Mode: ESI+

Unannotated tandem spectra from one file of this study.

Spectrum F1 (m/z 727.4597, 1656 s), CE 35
m/e	641.2579	641.3340
Abund	95	100

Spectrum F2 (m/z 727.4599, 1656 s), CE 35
m/e	641.2478	641.2822
Abund	100	79

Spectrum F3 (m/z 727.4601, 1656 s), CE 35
m/e	463.1904	641.3034	641.3309
Abund	94	100	70

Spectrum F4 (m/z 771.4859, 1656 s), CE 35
m/e	543.4046	685.2914	685.3703
Abund	90	100	87

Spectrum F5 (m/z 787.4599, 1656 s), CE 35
m/e	311.2819	311.3034	701.3064	701.3848
Abund	43	75	77	100

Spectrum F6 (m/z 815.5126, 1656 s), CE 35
m/e	814.7308	814.7757	815.4665
Abund	1	1	100

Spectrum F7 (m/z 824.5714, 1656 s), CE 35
m/e	305.2474	349.2736	541.3865	542.3901	567.4022	568.4053	599.5001	625.5166	667.3906	685.5531	763.5194	764.6732	807.5467	808.5507
Abund	22	9	50	17	31	12	10	8	9	10	6	8	100	28

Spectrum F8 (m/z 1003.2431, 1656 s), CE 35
m/e	357.0674	361.0262	431.0873	506.1087	707.1729	781.1887	782.1896	965.4642	967.2459
Abund	13	16	7	14	24	100	33	13	14

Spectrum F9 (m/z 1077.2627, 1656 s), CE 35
m/e	362.1392	437.7823	522.3551	653.9203	722.9676	802.7330	855.2003	855.2084	856.2037	900.2267	952.0492	968.3115	1021.8797	1034.0702
Abund	15	16	15	13	13	13	16	20	100	13	15	13	15	15

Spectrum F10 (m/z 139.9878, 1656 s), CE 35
m/e	95.0846	96.0873	96.1319	99.8941	99.9901	112.0340	112.0432	116.8775	120.9188	121.1000	121.9298	122.0099	123.1105	125.9570
Abund	9	100	70	12	15	22	12	10	21	19	19	95	14	44

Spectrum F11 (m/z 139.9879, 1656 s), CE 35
m/e	96.1110	96.9248	97.1157	98.0880	99.9597	99.9837	112.0638	112.0766	117.0223	121.0488	121.1109	122.0760	122.0847	123.0816
Abund	90	11	12	74	18	11	18	11	12	10	12	100	43	9

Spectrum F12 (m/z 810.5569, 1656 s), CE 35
m/e	247.2116	291.2192	291.2399	335.2427	335.2685	353.2284	667.3496	667.4220	705.5135	749.4568	749.5427	793.4780	794.4823	794.5761
Abund	5	12	23	6	11	5	7	10	5	6	8	100	19	26

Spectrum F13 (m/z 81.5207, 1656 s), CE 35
m/e	54.0339	56.9651	70.0127	79.0180
Abund	3	100	2	31

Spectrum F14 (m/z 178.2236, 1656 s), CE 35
m/e	109.9702	135.9277	136.9239	137.9214	137.9655	137.9859	155.0019	155.9351	155.9764
Abund	5	6	6	68	100	3	7	12	63

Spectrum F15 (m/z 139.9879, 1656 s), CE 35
m/e	98.9172
Abund	100

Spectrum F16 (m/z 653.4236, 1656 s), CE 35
m/e	243.1203	271.1517	287.1466	311.2945	375.1990	391.1939	419.2250	513.2668	553.2982	565.3343	567.2743	609.3598	637.4885	653.4244
Abund	1	2	3	2	4	2	2	6	11	1	1	1	3	100

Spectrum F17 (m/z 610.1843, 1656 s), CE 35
m/e	221.0892	239.1006	268.9855	284.9973	299.0484	299.0702	355.0533	356.0533	356.0819	371.1139	415.0516	489.0753	577.0934	577.1515
Abund	5	5	7	8	6	11	100	7	11	5	6	3	4	6

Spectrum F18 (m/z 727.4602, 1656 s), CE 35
m/e	641.3766
Abund	100

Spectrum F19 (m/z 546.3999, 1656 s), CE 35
m/e	335.2685	403.2129	403.2469	529.3957	529.4355
Abund	3	3	9	100	6

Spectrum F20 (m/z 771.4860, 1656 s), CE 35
m/e	685.3836
Abund	100

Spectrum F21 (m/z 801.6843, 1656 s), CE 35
m/e	283.2630	478.3288	479.3325	502.3289	503.3326	504.3442	505.3480	506.3601	528.3442	603.5344	677.5448	678.5500	743.4986	783.6732
Abund	24	88	29	100	37	74	24	39	18	15	63	19	50	42

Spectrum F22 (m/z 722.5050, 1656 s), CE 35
m/e	291.2318	292.2352	293.2385	311.2945	336.2608	580.3404	581.3429	619.4310	639.3351	663.4583	665.4219	707.4842	708.4871	709.4898
Abund	3	5	3	6	3	2	4	2	8	4	4	100	50	4

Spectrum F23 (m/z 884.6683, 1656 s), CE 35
m/e	271.2271	283.0189	315.2536	359.2793	603.5348	624.5060	625.5176	627.4587	628.4634	629.4765	722.5558	816.5153	838.5637	839.5662
Abund	51	77	19	57	35	42	100	80	41	29	52	57	21	20

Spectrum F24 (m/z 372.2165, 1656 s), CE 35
m/e	133.0860	177.1122	228.1312	262.1251	304.8948	313.1986	327.2013	328.2061	350.2031	350.7049	355.0699	355.1962	356.0705	357.0673
Abund	14	8	9	7	7	33	100	10	51	19	8	32	51	28

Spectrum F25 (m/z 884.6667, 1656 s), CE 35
m/e	271.2267	283.0189	315.2534	359.2791	602.5236	603.5342	624.5051	625.5169	627.4586	628.4637	629.4760	722.5537	816.5157	867.5679
Abund	42	94	13	51	15	42	38	100	27	27	25	23	60	14

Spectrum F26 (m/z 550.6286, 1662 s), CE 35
m/e	298.3340	298.3555
Abund	54	100

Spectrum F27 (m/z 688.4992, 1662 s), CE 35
m/e	319.2338	397.2027	397.2360	415.2119	415.2472	483.3425	483.3874	503.2790	503.3270	653.4225	653.4938	654.4961	671.4322	671.5080
Abund	32	52	87	42	67	36	55	23	36	71	100	26	35	43

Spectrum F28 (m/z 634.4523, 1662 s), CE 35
m/e	291.2193	291.2400	335.2428	335.2686	491.2588	491.3047	529.3956	573.4245	617.4540	617.5038	618.3927	618.4581
Abund	3	7	3	5	5	7	2	3	100	5	11	4

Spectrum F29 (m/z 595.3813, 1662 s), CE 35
m/e	287.1218	331.1414	469.1707	509.2187	510.1563	510.1925
Abund	7	28	57	100	5	5

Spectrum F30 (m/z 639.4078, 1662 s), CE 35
m/e	375.0947	375.1415	513.1986	513.2566	514.1621	553.2274	554.2609
Abund	9	8	13	11	8	100	23
